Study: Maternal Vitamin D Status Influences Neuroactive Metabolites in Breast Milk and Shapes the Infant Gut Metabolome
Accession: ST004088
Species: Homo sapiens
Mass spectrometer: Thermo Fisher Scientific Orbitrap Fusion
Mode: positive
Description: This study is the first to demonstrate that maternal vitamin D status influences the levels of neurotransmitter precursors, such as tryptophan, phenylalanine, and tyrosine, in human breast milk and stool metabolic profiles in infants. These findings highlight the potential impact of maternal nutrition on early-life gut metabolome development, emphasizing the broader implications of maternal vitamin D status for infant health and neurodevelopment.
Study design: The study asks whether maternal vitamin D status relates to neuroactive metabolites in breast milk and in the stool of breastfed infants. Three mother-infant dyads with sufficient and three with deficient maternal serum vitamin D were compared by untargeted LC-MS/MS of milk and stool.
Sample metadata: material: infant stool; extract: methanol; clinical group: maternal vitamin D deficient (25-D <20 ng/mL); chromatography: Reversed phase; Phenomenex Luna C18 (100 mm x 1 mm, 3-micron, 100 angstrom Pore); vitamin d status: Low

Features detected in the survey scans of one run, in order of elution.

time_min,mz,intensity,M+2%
12.75,165.983,1.5e4,-
12.76,174.112,9.5e4,-
12.76,156.102,2.7e4,-
12.76,386.238,1.6e4,-
12.78,146.961,4.0e4,-
12.78,517.321,2.9e4,-
12.78,534.348,2.7e4,-
12.78,635.384,2.9e4,-
12.78,562.379,1.9e4,-
12.80,363.254,1.9e4,-
12.80,318.196,6.3e4,-
12.83,371.339,2.9e4,-
12.83,318.698,2.3e4,-
12.83,444.205,1.6e4,-
12.85,371.301,6.3e4,-
12.86,399.241,1.9e4,-
12.87,177.127,1.9e4,-
12.90,470.260,2.0e4,-
12.90,231.138,1.6e4,-
12.90,270.042,1.5e4,-
12.90,129.055,1.1e5,-
12.90,371.329,4.4e4,-
12.92,443.285,4.5e4,-
12.92,325.222,2.9e4,-
12.92,130.008,2.0e4,-
12.93,371.301,6.8e4,-
12.93,300.217,2.9e4,-
12.93,340.209,4.6e4,-
12.93,488.342,2.9e4,-
12.93,578.374,2.1e4,-
12.94,460.311,4.8e4,-
12.94,416.300,3.2e4,-
12.94,370.280,2.0e4,-
12.94,348.722,1.9e4,-
12.94,421.254,1.8e4,-
12.94,561.347,1.6e4,-
12.95,371.329,4.4e4,-
12.95,165.983,1.6e4,-
12.97,185.081,6.8e4,-
12.98,325.024,4.0e4,-
12.98,323.054,1.5e4,-
12.99,139.075,6.7e4,-
12.99,208.627,1.6e4,-
12.99,280.027,1.6e4,-
13.02,374.253,2.1e4,-
13.03,370.736,1.6e4,-
13.05,252.143,6.9e4,-
13.06,371.301,6.7e4,-
13.07,232.980,1.8e4,-
13.07,383.243,4.4e4,-
13.07,371.331,4.1e4,-
13.07,362.222,3.2e4,-
13.10,194.081,1.5e4,-
13.11,532.369,2.6e4,-
13.11,414.306,2.3e4,-
13.12,504.337,4.2e4,-
13.12,487.311,3.8e4,-
13.12,209.094,1.5e4,-
13.13,266.102,3.3e4,-
13.14,129.055,9.7e4,-
13.14,262.038,3.7e4,-
13.14,319.129,2.2e4,-
13.16,369.248,3.4e4,-
13.16,386.275,2.7e4,-
13.18,384.235,1.7e4,-
13.20,280.086,1.9e4,-
13.22,371.329,4.8e4,-
13.22,149.071,1.8e4,-
13.22,371.302,4.1e4,-
13.23,123.526,2.0e4,-
13.24,217.018,2.7e4,-
13.24,305.043,2.1e4,-
13.24,132.531,1.5e4,-
13.25,262.016,4.9e4,-
13.25,576.395,2.1e4,-
13.25,274.038,2.0e4,-
13.25,283.998,1.6e4,-
13.25,267.159,2.4e4,-
13.26,208.097,9.5e4,-
13.26,166.086,2.9e4,-
13.26,186.044,2.7e4,-
13.26,293.196,1.8e4,-
13.26,269.075,1.5e4,-
13.27,265.987,6.7e4,-
13.27,531.337,3.8e4,-
13.27,386.044,2.7e4,-
13.27,257.175,2.1e4,-
13.27,246.044,2.0e4,-
13.27,251.023,1.5e4,-
13.28,371.301,6.6e4,-
13.28,548.363,4.2e4,-
13.28,307.014,3.6e4,-
13.28,120.081,2.8e4,-
13.29,332.243,3.1e4,-
13.29,239.164,2.1e4,-
13.30,371.328,4.7e4,-
13.30,232.170,1.6e4,-
13.31,430.301,3.6e4,-
13.31,413.274,3.4e4,-
13.32,251.185,1.3e5,-
13.32,296.243,4.5e4,-
13.32,458.332,2.4e4,-
13.33,219.099,2.7e4,-
13.36,179.107,8.2e4,-
13.36,188.165,1.9e4,-
13.36,296.034,1.5e4,-
13.36,147.080,8.7e4,-
13.36,273.167,3.3e4,-
13.39,232.145,2.5e4,-
13.39,336.217,2.3e4,-
13.40,620.420,1.7e4,-
13.40,265.165,1.5e4,-
13.41,592.389,3.6e4,-
13.42,575.363,3.1e4,-
13.42,371.264,1.5e4,-
13.43,371.301,6.4e4,-
13.45,310.201,2.3e4,-
13.47,430.225,2.4e4,-
13.47,295.211,1.7e4,-
13.48,128.107,1.1e5,-
13.48,457.300,3.2e4,-
13.49,247.108,9.5e4,-
13.49,205.073,3.9e4,-
13.49,188.071,2.5e4,-
13.49,254.159,2.2e4,-
13.49,222.076,1.7e4,-
13.50,130.065,1.0e5,-
13.50,474.327,3.5e4,-
13.50,400.269,1.9e4,-
13.50,160.076,1.7e4,-
13.50,114.073,3.5e4,-
13.50,319.129,2.4e4,-
13.50,302.233,1.8e4,-
13.51,537.389,2.8e4,-
13.51,502.358,1.8e4,-
13.51,301.027,1.8e4,-
13.52,304.998,3.1e4,-
13.52,151.017,1.7e4,-
13.53,371.301,7.6e4,-
13.53,301.118,2.2e4,-
13.53,131.086,1.7e4,-
13.54,256.145,1.2e5,-
13.54,244.145,4.3e4,-
13.54,267.043,2.5e4,-
13.56,619.389,2.2e4,-
13.56,636.415,2.6e4,-
13.57,565.395,5.0e4,-
13.57,195.636,4.3e4,-
13.57,256.647,4.2e4,-
13.58,361.140,1.5e4,-
13.62,371.329,4.7e4,-
13.62,217.107,4.1e4,-
13.63,365.193,1.6e4,-
13.63,371.301,6.0e4,-
13.63,294.155,1.8e4,-
13.64,501.326,2.8e4,-
13.64,322.186,2.8e4,-
13.64,546.384,2.0e4,-
13.64,252.217,1.6e4,-
13.65,239.089,1.7e4,-
13.65,191.091,1.7e4,-
13.65,173.081,1.7e4,-
13.66,277.128,3.2e4,-
13.66,259.118,2.4e4,-
13.66,165.983,1.7e4,-
13.66,518.353,3.3e4,-
13.66,332.212,1.7e4,-
13.66,142.123,1.6e4,-
13.67,371.227,1.7e4,-
13.67,345.227,1.7e4,-
13.68,546.354,1.9e4,-
13.68,143.034,1.7e4,-
13.68,371.332,4.3e4,-
13.69,290.142,6.4e4,-
13.69,165.048,3.1e4,-
13.69,188.128,2.5e4,-
13.72,371.301,5.8e4,-
13.73,240.159,1.8e4,-
13.74,117.070,6.5e4,-
13.74,212.128,2.0e4,-
13.74,590.410,1.6e4,-
13.75,149.096,1.6e4,-
13.76,247.154,1.4e4,-
13.76,562.379,3.6e4,-
13.76,162.055,2.2e4,-
13.77,195.102,5.7e4,-
13.78,371.301,6.0e4,-
13.78,243.088,2.4e4,-
13.79,362.254,2.9e4,-
13.79,354.225,1.7e4,-
13.80,314.232,6.9e4,-
13.80,338.232,3.2e4,-
13.80,545.353,3.0e4,-
13.81,356.243,2.9e4,-
13.84,258.161,3.2e4,-
13.84,315.236,1.5e4,-
13.85,371.301,4.6e4,-
13.85,229.143,1.4e4,-
13.89,283.050,2.8e4,-
13.89,389.268,2.2e4,-
13.90,284.058,2.2e4,-
13.91,211.096,2.2e4,-
13.92,606.405,2.6e4,-
13.92,286.058,1.8e4,-
13.93,427.290,1.7e4,-
13.93,444.316,1.5e4,-
13.93,589.378,2.7e4,-
13.94,371.301,5.2e4,-
13.96,402.285,4.2e4,-
13.96,359.262,2.7e4,-
13.96,130.123,1.3e5,-
13.96,219.138,8.7e4,-
13.98,371.328,4.8e4,-
13.99,267.043,4.4e4,-
13.99,392.279,2.4e4,-
13.99,245.153,8.6e4,-
13.99,513.299,5.2e4,-
13.99,258.151,4.6e4,-
13.99,196.643,4.6e4,-
13.99,168.612,3.7e4,-
13.99,284.186,1.5e4,-
14.00,371.336,3.1e4,-
14.00,362.200,2.1e4,-
14.01,633.404,2.6e4,-
14.02,161.604,2.0e4,-
14.02,387.116,1.5e4,-
14.02,226.016,1.4e4,-
14.04,118.065,6.5e4,-
14.04,269.043,2.4e4,-
14.05,223.133,4.4e4,-
14.08,129.055,9.8e4,-
14.09,471.316,1.7e4,-
14.10,253.107,1.9e4,-
14.10,488.342,1.9e4,-
14.11,271.118,2.7e4,-
14.11,339.220,2.4e4,-
14.12,165.091,4.4e4,-
14.13,147.065,7.5e4,-
14.14,165.983,1.7e4,-
14.15,285.166,1.7e4,-
14.15,361.233,3.0e4,-
14.18,163.039,1.7e4,-
14.18,371.301,5.7e4,-
14.18,222.112,5.2e4,-
14.18,532.369,1.9e4,-
14.18,241.143,1.5e4,-
14.19,515.342,2.1e4,-
14.19,369.746,1.8e4,-
14.21,333.144,2.8e4,-
14.22,129.055,9.9e4,-
14.22,125.986,4.0e4,-
14.22,301.118,2.7e4,-
14.23,386.290,1.5e4,-
14.26,371.301,5.5e4,-
14.26,166.086,2.1e4,-
14.27,383.246,2.4e4,-
14.28,143.997,1.8e4,-
14.29,315.134,2.7e4,-
14.30,576.394,2.6e4,-
14.30,371.228,1.7e4,-
14.31,559.368,1.9e4,-
14.31,290.142,2.4e4,-
14.32,129.055,9.5e4,-
14.32,286.165,1.6e4,-
14.33,273.139,2.1e4,-
14.34,358.259,9.5e4,-
14.34,354.285,8.4e4,-
14.34,331.209,5.5e4,-
14.34,167.013,4.4e4,-
14.34,585.270,1.6e4,-
14.34,267.123,1.5e4,-
14.35,246.161,5.1e4,-
14.35,198.149,3.8e4,-
14.35,207.124,2.7e4,-
14.35,123.040,2.5e4,-
14.35,326.254,1.5e4,-
14.37,190.050,2.0e4,-
14.38,371.301,6.3e4,-
14.39,144.044,1.6e4,-
14.39,214.180,3.3e4,-
14.41,139.018,6.3e4,-
14.41,102.034,4.2e4,-
14.41,620.420,2.4e4,-
14.41,127.112,1.8e4,-
14.42,246.663,1.5e4,-
14.42,304.158,9.4e4,-
14.42,603.394,2.0e4,-
14.43,258.161,7.8e4,-
14.43,371.329,4.9e4,-
14.43,165.983,1.9e4,-
14.45,258.663,2.8e4,-
14.47,537.389,1.8e4,-
14.47,315.232,1.7e4,-
14.47,213.160,1.6e4,-
14.47,297.221,1.6e4,-
14.48,316.248,4.6e4,-
14.48,333.242,3.6e4,-
14.48,228.136,5.7e4,-
14.48,205.060,4.2e4,-
14.48,333.144,1.9e4,-
14.48,301.118,1.8e4,-
14.49,127.016,4.7e4,-
14.49,491.263,3.2e4,-
14.49,647.420,1.7e4,-
14.52,382.258,1.8e4,-
14.53,360.274,7.3e4,-
14.53,323.206,1.9e4,-
14.54,277.078,1.1e5,34
14.56,174.957,3.5e4,-
14.57,516.273,3.6e4,-
14.58,292.158,1.6e4,-
14.58,346.227,2.4e4,-
14.61,129.055,9.8e4,-
14.62,196.133,1.7e4,-
14.62,372.304,1.6e4,-
14.64,371.329,4.7e4,-
14.64,368.241,3.8e4,-
14.68,130.123,4.3e4,-
14.69,372.274,1.7e4,-
14.71,371.301,7.2e4,-
14.71,442.316,6.9e4,-
14.71,390.253,2.5e4,-
14.71,353.247,1.3e5,-
14.71,252.635,6.4e4,-
14.72,519.227,2.6e4,-
14.73,129.055,9.3e4,-
14.73,522.236,1.8e4,-
14.73,443.319,1.7e4,-
14.74,388.306,1.1e5,-
14.74,384.274,5.3e4,-
14.75,354.251,3.4e4,-
14.77,371.301,5.9e4,-
14.77,144.138,6.1e4,-
14.79,613.351,4.0e4,-
14.79,152.016,3.2e4,-
14.80,330.264,2.1e4,-
14.83,271.169,2.0e4,-
14.83,501.262,1.5e4,-
14.84,259.169,4.5e4,-
14.84,371.329,4.4e4,-
14.86,297.066,1.4e4,-
14.87,165.983,1.9e4,-
14.89,129.055,1.0e5,-
14.91,274.274,4.5e4,-
14.92,147.065,7.8e4,-
14.93,269.175,2.8e4,-
14.93,507.258,3.9e4,-
14.94,331.227,2.3e4,-
14.96,363.165,2.4e4,-
14.98,371.227,1.4e4,-
14.99,371.328,4.0e4,-
15.00,542.289,9.4e4,-
15.01,342.264,2.9e4,-
15.05,371.330,4.2e4,-
15.05,353.235,1.6e4,-
15.10,129.055,9.5e4,-
15.10,500.956,1.5e4,-
15.10,371.301,5.8e4,-
15.10,371.296,1.7e4,-
15.13,200.237,3.3e4,-
15.15,272.177,3.4e4,-
15.16,387.253,3.7e4,-
15.16,375.248,1.9e4,-
15.16,371.227,1.5e4,-
15.17,557.325,1.5e4,-
15.19,629.357,2.7e4,-
15.22,125.096,6.1e4,-
15.22,386.273,1.9e4,-
15.23,371.301,5.1e4,-
15.24,299.139,2.8e4,-
15.24,152.995,1.7e4,-
15.28,315.134,2.9e4,-
15.28,317.150,1.8e4,-
15.28,302.215,1.6e4,-
15.28,214.253,7.4e4,-
15.28,371.301,6.6e4,-
15.28,296.177,5.2e4,-
15.28,386.274,2.8e4,-
15.30,389.251,4.0e4,-
15.30,260.177,2.5e4,-
15.31,403.092,3.4e4,-
15.31,225.112,1.6e4,-
15.31,200.165,1.4e4,-
15.31,367.269,1.0e5,-
15.31,316.285,6.5e4,-
15.31,384.295,4.3e4,-
15.31,278.015,4.3e4,-
15.31,412.327,3.0e4,-
15.31,165.983,2.4e4,-
15.31,156.138,1.6e4,-
15.32,371.329,3.9e4,-
15.34,129.055,9.7e4,-
15.36,293.196,2.8e4,-
15.37,483.252,8.8e4,-
15.37,555.309,4.6e4,-
15.38,261.622,1.6e4,-
15.39,410.290,3.6e4,-
15.39,252.635,2.1e4,-
15.40,389.268,1.2e5,-
15.40,442.316,3.5e4,-
